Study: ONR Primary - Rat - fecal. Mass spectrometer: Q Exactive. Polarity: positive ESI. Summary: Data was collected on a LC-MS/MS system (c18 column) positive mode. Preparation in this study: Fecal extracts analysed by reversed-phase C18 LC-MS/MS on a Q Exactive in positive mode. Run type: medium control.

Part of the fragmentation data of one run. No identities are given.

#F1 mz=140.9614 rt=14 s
DOMINANT: m/z 100.024
MAJOR: m/z 82.014	112.967	118.035
MINOR: m/z 55.946	71.940	96.972	117.946	130.977	135.956
TRACE: m/z 98.975	99.935

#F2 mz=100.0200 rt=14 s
DOMINANT: m/z 56.965	58.998	77.008	82.014
MINOR: m/z 71.952	83.014	95.019
TRACE: m/z 59.999

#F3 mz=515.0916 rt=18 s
DOMINANT: m/z 219.018	232.997	261.028
MAJOR: m/z 170.997	201.007	208.996	214.986	243.017	251.008	263.008	279.038	317.018	321.048	335.028	353.039
MINOR: m/z 98.976	143.002	158.997	172.976	182.997	189.007	190.986	213.006	237.028	244.998	273.029	291.039	293.019	381.073	515.087
TRACE: m/z 85.028	231.019	262.031

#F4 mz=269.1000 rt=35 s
DOMINANT: m/z 269.100
MINOR: m/z 87.044	98.060	119.121	130.050	167.071	178.086	189.205	250.109
TRACE: m/z 53.900	55.925	132.043	149.060

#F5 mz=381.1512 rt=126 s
DOMINANT: m/z 381.155
MAJOR: m/z 306.107
MINOR: m/z 137.946	250.841

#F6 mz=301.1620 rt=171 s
DOMINANT: m/z 301.160
MINOR: m/z 67.055	81.034	85.028	105.070	121.065	121.101	131.087	137.060	139.112	145.102	151.039	153.070	160.202	177.055	181.066	183.031	207.066	213.091	237.911	241.088	255.174

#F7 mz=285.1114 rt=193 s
DOMINANT: m/z 221.060	225.091	253.086	285.110
MAJOR: m/z 161.060	165.018	183.029	193.065	267.101
MINOR: m/z 67.054	81.070	165.069	174.099	193.141	197.095	210.067	224.082	235.075	238.061	239.105	239.144	252.076	254.090	267.141
TRACE: m/z 79.054	95.085	107.085	121.100	179.085	207.079	222.064	226.095	239.178

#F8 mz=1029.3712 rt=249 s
DOMINANT: m/z 175.037
MINOR: m/z 205.047	219.063	385.126	399.143

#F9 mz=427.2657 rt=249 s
DOMINANT: m/z 427.266
TRACE: m/z 387.177

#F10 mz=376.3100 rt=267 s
DOMINANT: m/z 93.070	107.085	125.097	137.060	151.039	151.074	171.102	213.008	331.190	358.207
MAJOR: m/z 67.055	95.049	95.085	105.070	167.071	173.096	193.888	214.852	255.136

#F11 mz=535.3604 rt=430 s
DOMINANT: m/z 535.364
MAJOR: m/z 319.224
MINOR: m/z 105.070	116.923	123.081	135.080	143.878	195.034	237.111	264.916	375.254	416.425	528.560

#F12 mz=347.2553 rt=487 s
DOMINANT: m/z 347.256
MAJOR: m/z 90.977	184.889
MINOR: m/z 185.889
TRACE: m/z 177.979

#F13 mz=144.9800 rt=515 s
DOMINANT: m/z 121.966
MINOR: m/z 62.929	103.955	144.982

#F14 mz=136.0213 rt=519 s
DOMINANT: m/z 136.021
MINOR: m/z 93.070	107.085
TRACE: m/z 72.945	81.070	95.086	109.077

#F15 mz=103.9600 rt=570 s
DOMINANT: m/z 62.929
MAJOR: m/z 60.081
MINOR: m/z 58.065	61.040

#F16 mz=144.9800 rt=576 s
DOMINANT: m/z 121.966
MINOR: m/z 62.929	103.956	144.982

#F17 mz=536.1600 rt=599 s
DOMINANT: m/z 299.061
MAJOR: m/z 167.055
MINOR: m/z 73.047	91.057	149.045	195.970	239.095	281.050	283.030	300.062	344.977	359.027	415.037
TRACE: m/z 223.064	225.044

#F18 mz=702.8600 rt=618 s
DOMINANT: m/z 90.977	158.964	226.951
MINOR: m/z 94.857	130.989	362.927	412.452	621.823
TRACE: m/z 193.876

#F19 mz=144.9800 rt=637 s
DOMINANT: m/z 121.966
MINOR: m/z 62.929	103.955	144.982

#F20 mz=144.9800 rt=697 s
DOMINANT: m/z 121.966
MINOR: m/z 62.929	103.955	144.982

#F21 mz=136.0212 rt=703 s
DOMINANT: m/z 136.022
MINOR: m/z 94.065
TRACE: m/z 66.041

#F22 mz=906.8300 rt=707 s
DOMINANT: m/z 158.964	226.951
MAJOR: m/z 90.977
MINOR: m/z 362.926	430.913

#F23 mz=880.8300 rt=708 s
DOMINANT: m/z 200.952
MAJOR: m/z 64.978	336.926
MINOR: m/z 90.977	158.964	226.952	404.916
TRACE: m/z 472.904

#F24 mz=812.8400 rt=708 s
DOMINANT: m/z 200.952
MAJOR: m/z 64.978	336.926
MINOR: m/z 90.976	158.964	226.952	404.914

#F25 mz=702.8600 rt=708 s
DOMINANT: m/z 90.977	158.964	226.952
MINOR: m/z 294.939	362.926
